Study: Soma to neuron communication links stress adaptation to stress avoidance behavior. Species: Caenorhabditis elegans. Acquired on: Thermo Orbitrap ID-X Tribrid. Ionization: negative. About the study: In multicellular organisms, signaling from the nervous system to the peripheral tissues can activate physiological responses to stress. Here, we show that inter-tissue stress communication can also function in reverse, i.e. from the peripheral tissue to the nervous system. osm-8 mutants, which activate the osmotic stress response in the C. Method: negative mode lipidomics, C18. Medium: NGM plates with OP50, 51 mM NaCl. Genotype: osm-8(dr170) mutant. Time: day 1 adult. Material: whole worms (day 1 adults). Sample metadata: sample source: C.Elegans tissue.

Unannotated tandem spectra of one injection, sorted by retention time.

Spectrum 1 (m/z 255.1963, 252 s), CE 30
255.1616(8) / 255.2007(39) / 255.2327(999) / 255.2869(5) / 255.3036(7)

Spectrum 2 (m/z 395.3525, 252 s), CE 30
55.2517(952) / 101.2751(880) / 103.0537(890) / 156.4741(947) / 168.1018(999)

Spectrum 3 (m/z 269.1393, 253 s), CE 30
57.0347(999)

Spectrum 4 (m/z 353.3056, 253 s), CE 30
59.2914(194) / 62.9768(163) / 83.6404(164) / 140.5944(139) / 213.5391(149)
301.1649(153) / 353.3105(999)

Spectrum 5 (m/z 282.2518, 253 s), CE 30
59.0138(63) / 101.8998(51) / 282.2517(999)

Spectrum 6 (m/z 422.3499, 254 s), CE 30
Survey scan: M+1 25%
59.0138(999) / 61.9884(102) / 177.9718(69) / 393.8227(61)

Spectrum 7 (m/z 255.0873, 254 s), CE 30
255.1613(8) / 255.2022(31) / 255.2328(999)

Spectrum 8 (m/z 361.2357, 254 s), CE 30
52.0394(45) / 59.0136(303) / 102.9851(46) / 256.0215(50) / 279.2329(999)
361.2336(84)

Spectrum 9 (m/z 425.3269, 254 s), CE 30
59.0137(999) / 61.9887(687) / 280.8457(493)

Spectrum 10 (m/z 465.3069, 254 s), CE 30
59.0138(228) / 83.1183(66) / 264.9804(78) / 293.0697(999) / 294.0724(111)
405.2869(83)

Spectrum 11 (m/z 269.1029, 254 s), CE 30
73.0296(999)

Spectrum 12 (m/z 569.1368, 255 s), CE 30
81.0734(97) / 238.2534(99) / 242.8820(91) / 276.1192(92) / 353.0386(420)
569.1398(999)

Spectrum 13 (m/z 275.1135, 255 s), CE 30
59.0138(999) / 143.0722(484) / 275.1162(574)

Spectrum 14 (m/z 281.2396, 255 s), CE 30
55.4305(968) / 55.6507(824) / 104.6617(908) / 147.4603(795) / 162.0910(851)
228.5808(900) / 257.8280(999)

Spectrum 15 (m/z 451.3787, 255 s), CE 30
61.9883(151) / 121.0294(159) / 154.9329(120) / 451.3824(999)

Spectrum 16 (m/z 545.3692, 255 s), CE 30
59.0139(999) / 131.5131(380)

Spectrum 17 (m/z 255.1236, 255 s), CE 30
255.1616(8) / 255.2009(38) / 255.2328(999) / 255.2866(6) / 255.3010(5)

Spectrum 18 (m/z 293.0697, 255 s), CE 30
59.0139(264) / 193.1598(216) / 223.9707(175) / 249.1856(274) / 293.0721(999)

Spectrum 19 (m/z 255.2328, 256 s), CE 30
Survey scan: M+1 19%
255.1616(8) / 255.2018(34) / 255.2329(999) / 255.2870(5) / 255.3033(6)

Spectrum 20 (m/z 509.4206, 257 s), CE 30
59.0138(103) / 61.9885(96) / 117.8459(79) / 220.1728(75) / 274.0104(92)
328.3844(75) / 425.0784(149) / 491.4124(162) / 493.1377(274) / 509.4212(999)

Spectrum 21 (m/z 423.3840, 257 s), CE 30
59.0138(378) / 61.9883(69) / 62.3227(55) / 101.1467(65) / 155.6290(59)
423.3874(999)

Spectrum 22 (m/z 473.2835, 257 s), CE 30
59.0139(269) / 87.0086(119) / 94.9037(76) / 143.0710(80) / 251.9935(85)
422.4912(68) / 473.2813(999)

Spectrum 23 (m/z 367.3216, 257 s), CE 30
59.0102(919) / 65.7046(899) / 94.8351(999)

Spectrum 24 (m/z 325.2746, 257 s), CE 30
70.9837(459) / 281.2129(798) / 325.2776(999)

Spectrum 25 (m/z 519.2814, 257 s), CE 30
59.0138(999) / 213.6276(533) / 464.2614(455) / 464.3538(518)

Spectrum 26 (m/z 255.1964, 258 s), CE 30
255.1615(8) / 255.2014(35) / 255.2328(999) / 255.3039(8)

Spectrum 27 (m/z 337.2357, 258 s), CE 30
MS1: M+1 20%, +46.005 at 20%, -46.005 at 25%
59.0140(119) / 161.9453(63) / 255.2329(999) / 337.2367(160)

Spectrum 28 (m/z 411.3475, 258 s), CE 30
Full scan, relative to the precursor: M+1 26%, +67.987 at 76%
185.0850(82) / 311.9391(100) / 393.3364(129) / 411.3506(999)

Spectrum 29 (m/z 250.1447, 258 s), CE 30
57.1874(205) / 57.3641(194) / 76.4742(200) / 84.1794(200) / 147.4335(238)
152.4193(194) / 169.6368(232) / 173.3093(268) / 250.1454(999)

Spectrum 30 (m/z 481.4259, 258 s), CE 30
61.9885(455) / 80.2250(279) / 80.7050(300) / 83.4360(245) / 92.2949(247)
127.1171(291) / 481.4235(999)

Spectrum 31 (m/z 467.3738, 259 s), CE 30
61.9884(309) / 250.9491(204) / 274.9861(258) / 295.0695(308) / 337.0166(223)
407.2626(284) / 467.3765(999)

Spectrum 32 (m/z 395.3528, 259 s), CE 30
215.3360(126) / 282.4990(123) / 376.4118(136) / 395.3584(999)

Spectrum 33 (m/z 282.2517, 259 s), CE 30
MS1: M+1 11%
70.3415(47) / 177.6444(50) / 201.9198(46) / 282.2521(999)

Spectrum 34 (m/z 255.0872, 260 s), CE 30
255.1615(7) / 255.2017(35) / 255.2328(999) / 255.3036(7)

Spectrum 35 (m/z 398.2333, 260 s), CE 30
68.2601(722) / 80.4959(719) / 157.4391(771) / 159.0849(880) / 310.6169(863)
398.2275(999)

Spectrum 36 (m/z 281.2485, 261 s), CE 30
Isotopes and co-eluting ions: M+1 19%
281.1408(6) / 281.1833(9) / 281.2485(999) / 281.3304(7)

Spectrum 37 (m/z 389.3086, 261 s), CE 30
50.3082(34) / 56.8063(33) / 57.0348(37) / 58.8806(36) / 59.0138(999)
82.6917(35) / 87.0089(51)

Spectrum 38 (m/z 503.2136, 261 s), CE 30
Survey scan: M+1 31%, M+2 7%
55.9130(47) / 59.0136(44) / 87.0091(20) / 143.0713(23) / 195.0530(18)
257.1057(20) / 313.2088(21) / 385.2693(18) / 419.1224(25) / 503.2143(999)

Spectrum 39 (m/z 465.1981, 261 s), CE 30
59.0138(999) / 61.9883(368) / 83.0800(294) / 89.0806(306) / 205.1591(350)

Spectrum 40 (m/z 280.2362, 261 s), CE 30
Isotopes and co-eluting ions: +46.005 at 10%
73.8327(143) / 132.7775(154) / 197.4764(160) / 277.7659(162) / 280.2350(999)

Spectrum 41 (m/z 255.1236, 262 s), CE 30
255.1630(6) / 255.2020(33) / 255.2328(999) / 255.3042(8)

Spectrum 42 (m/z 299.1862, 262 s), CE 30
59.0139(325) / 87.0091(305) / 217.0031(999) / 277.2758(175) / 299.1891(518)

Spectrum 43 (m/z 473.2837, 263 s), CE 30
59.0140(129) / 62.9901(41) / 66.0821(35) / 87.0091(62) / 130.0141(49)
143.0716(58) / 207.0866(37) / 352.8709(38) / 473.2817(999)

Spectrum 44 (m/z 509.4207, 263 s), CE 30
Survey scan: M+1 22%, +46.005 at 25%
59.0136(97) / 60.1666(98) / 93.8339(86) / 112.2195(107) / 244.6940(102)
456.3186(98) / 509.4171(999)

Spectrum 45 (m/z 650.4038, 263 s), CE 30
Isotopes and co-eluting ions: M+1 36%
109.0661(999) / 153.0556(690) / 158.9978(307) / 171.0662(324) / 173.9966(299)

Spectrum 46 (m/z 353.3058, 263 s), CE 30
57.4571(180) / 66.1714(180) / 83.4047(175) / 94.3742(171) / 103.4626(216)
128.6622(179) / 150.5897(197) / 303.8692(240) / 353.3084(999)

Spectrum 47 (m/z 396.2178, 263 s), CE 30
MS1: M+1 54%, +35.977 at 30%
61.9884(245) / 150.0082(122) / 396.2160(999)

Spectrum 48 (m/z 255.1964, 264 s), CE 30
255.1617(7) / 255.2020(33) / 255.2328(999) / 255.3037(7)

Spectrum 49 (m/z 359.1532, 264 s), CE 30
59.0138(275) / 62.8935(43) / 111.0451(42) / 133.9994(49) / 359.1533(999)

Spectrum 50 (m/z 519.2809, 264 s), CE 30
59.0140(999) / 137.0852(616) / 221.8221(740) / 269.7316(705)

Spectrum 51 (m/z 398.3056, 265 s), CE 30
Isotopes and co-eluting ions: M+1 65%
55.2626(638) / 59.0139(999) / 84.2211(734) / 102.2170(747) / 116.2173(786)
179.7959(671) / 229.5033(695) / 282.8150(764)

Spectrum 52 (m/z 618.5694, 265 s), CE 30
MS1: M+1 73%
70.9129(236) / 110.8496(220) / 255.2335(999) / 283.2615(236)

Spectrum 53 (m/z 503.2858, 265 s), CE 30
55.9131(999) / 59.0137(377) / 164.1006(147) / 294.8407(127) / 330.1122(125)
419.1206(449) / 437.1335(135) / 487.1840(304)

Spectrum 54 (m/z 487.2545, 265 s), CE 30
59.0138(999) / 61.9883(424) / 106.9607(343) / 133.1765(337) / 212.8394(329)

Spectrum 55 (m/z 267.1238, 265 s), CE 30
53.4671(722) / 60.1468(999) / 80.3633(860)

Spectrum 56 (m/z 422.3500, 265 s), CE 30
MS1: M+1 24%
59.0139(999) / 61.9883(45)

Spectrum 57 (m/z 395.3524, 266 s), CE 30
97.2704(172) / 99.5273(167) / 125.1577(162) / 129.0056(176) / 395.3583(999)

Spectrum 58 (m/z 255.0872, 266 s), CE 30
255.1613(8) / 255.2021(34) / 255.2328(999) / 255.3033(7)

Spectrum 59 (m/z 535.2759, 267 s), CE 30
57.0346(770) / 59.0141(712) / 61.9885(760) / 84.0225(761) / 133.8750(655)
164.1624(999) / 322.1515(695)

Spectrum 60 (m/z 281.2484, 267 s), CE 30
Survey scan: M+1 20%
281.1827(9) / 281.2486(999) / 281.3304(7)

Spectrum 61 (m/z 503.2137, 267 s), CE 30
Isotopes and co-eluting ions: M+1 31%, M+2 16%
55.9131(54) / 59.0137(18) / 369.3848(11) / 419.1242(11) / 487.1844(13)
503.2144(999)

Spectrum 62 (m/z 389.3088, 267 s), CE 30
56.6028(50) / 59.0139(999) / 129.4964(55) / 199.9775(47) / 204.9641(51)

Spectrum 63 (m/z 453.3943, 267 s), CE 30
59.0137(119) / 61.9883(154) / 75.9178(108) / 453.3979(999)

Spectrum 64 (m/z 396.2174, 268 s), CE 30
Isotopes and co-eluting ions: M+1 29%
71.6916(831) / 109.0874(965) / 299.1145(999) / 350.8416(866)

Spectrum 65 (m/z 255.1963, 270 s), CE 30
255.1628(6) / 255.2016(35) / 255.2328(999) / 255.2870(6)

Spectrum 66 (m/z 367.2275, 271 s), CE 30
121.0296(92) / 136.6619(80) / 152.3584(83) / 367.2280(999)

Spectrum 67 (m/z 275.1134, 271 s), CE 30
59.0139(999) / 68.0143(378) / 87.0090(671) / 99.0100(374) / 112.9947(353)
275.1164(528)

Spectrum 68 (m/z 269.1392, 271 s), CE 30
72.9929(999) / 269.1408(973)

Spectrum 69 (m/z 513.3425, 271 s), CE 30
59.0138(999) / 60.5430(381) / 85.3169(377) / 108.7462(400) / 114.8148(473)
119.2532(343) / 274.2812(468) / 308.6600(457)

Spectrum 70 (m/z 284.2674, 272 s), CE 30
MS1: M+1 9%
54.8819(61) / 59.0136(88) / 59.3134(67) / 87.0087(98) / 129.2981(60)
169.4502(61) / 214.5043(63) / 284.2675(999)

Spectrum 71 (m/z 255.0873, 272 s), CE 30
255.1613(7) / 255.2012(37) / 255.2328(999) / 255.3037(7)

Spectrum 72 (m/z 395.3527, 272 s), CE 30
61.9884(194) / 90.0615(188) / 234.7541(186) / 395.3582(999)

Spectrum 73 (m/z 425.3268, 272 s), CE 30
193.3796(894) / 234.7865(999)

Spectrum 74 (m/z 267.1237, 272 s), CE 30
267.2329(999)

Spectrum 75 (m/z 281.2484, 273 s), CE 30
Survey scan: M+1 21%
281.1832(9) / 281.2486(999) / 281.3306(8)

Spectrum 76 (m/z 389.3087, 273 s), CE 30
59.0138(999) / 61.0508(60) / 75.9672(49) / 87.0087(73)

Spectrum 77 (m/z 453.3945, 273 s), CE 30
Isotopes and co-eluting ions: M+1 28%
59.0139(107) / 61.9883(91) / 69.0877(80) / 182.9544(77) / 254.9778(70)
453.3979(999)

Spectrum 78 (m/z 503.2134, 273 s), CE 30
59.0138(999) / 61.9881(390) / 80.9541(356) / 113.0609(410) / 123.9894(325)
124.0768(358) / 503.2117(797)

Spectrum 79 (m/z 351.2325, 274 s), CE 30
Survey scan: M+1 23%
101.3941(19) / 103.1657(18) / 135.2574(18) / 139.7165(18) / 268.6447(19)
351.2327(999)

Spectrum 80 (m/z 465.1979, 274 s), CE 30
59.0137(421) / 140.0125(125) / 180.1413(92) / 196.0380(163) / 199.0642(89)
215.9441(84) / 224.1103(96) / 274.0716(86) / 293.0705(999) / 405.2851(122)

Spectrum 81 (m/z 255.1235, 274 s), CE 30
255.1615(8) / 255.2018(34) / 255.2327(999) / 255.2869(6) / 255.3010(5)

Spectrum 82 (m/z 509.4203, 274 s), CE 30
61.9884(275) / 68.9936(156) / 81.0255(162) / 86.0071(156) / 109.9259(169)
141.9330(169) / 493.1440(235) / 509.4197(999)

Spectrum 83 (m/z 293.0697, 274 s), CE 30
85.9679(293) / 193.1605(800) / 219.9368(310) / 284.7990(359) / 293.0713(999)

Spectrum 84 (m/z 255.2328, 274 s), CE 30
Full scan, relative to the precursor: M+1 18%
255.1616(8) / 255.2013(36) / 255.2328(999) / 255.3036(7)

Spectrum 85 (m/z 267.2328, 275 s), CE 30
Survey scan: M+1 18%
267.1578(8) / 267.2329(999)

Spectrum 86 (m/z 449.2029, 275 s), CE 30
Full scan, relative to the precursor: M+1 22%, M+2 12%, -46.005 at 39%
59.0141(42) / 91.0220(141) / 159.0846(999) / 326.3588(28)

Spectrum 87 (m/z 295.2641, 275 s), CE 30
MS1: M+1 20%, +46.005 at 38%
70.1331(108) / 75.4137(102) / 134.3897(105) / 139.1314(116) / 142.1968(111)
166.6539(98) / 190.6957(119) / 295.2653(999)

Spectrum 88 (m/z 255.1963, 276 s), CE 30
255.1628(7) / 255.2012(36) / 255.2328(999) / 255.2867(6)

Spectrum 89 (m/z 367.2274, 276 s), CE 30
57.0342(185) / 231.1308(194) / 367.2264(999)

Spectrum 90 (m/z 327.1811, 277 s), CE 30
59.0139(999) / 113.0611(458) / 156.1688(361) / 181.1784(403) / 221.2360(372)
267.2321(713)

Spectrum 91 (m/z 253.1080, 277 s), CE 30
63.7199(175) / 69.7700(174) / 88.1360(191) / 97.3791(196) / 209.1541(999)

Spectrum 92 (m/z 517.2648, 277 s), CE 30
57.0347(460) / 59.0140(999) / 113.0613(510) / 151.8226(432) / 267.1473(402)
276.8474(403) / 293.0734(431) / 515.0737(416)

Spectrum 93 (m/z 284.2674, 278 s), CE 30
59.0140(93) / 75.9677(60) / 284.2677(999)

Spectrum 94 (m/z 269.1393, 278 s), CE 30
268.2368(489) / 269.1051(34) / 269.1771(47) / 269.2118(167) / 269.2479(999)

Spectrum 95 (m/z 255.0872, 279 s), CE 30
255.1615(7) / 255.2013(36) / 255.2328(999) / 255.3038(7)

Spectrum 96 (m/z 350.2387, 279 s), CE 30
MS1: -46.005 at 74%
59.0138(550) / 61.9879(441) / 112.1254(491) / 268.2376(999)

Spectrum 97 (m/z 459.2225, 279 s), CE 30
55.9701(257) / 59.0139(999) / 341.0336(254) / 459.2292(334)

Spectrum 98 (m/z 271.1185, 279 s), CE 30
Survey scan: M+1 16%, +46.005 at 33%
116.8542(205) / 183.1036(302) / 227.1308(238) / 271.1206(999)

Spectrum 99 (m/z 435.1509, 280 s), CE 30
59.0139(94) / 78.9837(55) / 109.1145(56) / 255.2336(167) / 419.1247(91)
435.1502(999)

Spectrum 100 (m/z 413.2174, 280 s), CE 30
59.0139(999) / 175.7887(407) / 339.6590(348) / 413.2232(582)
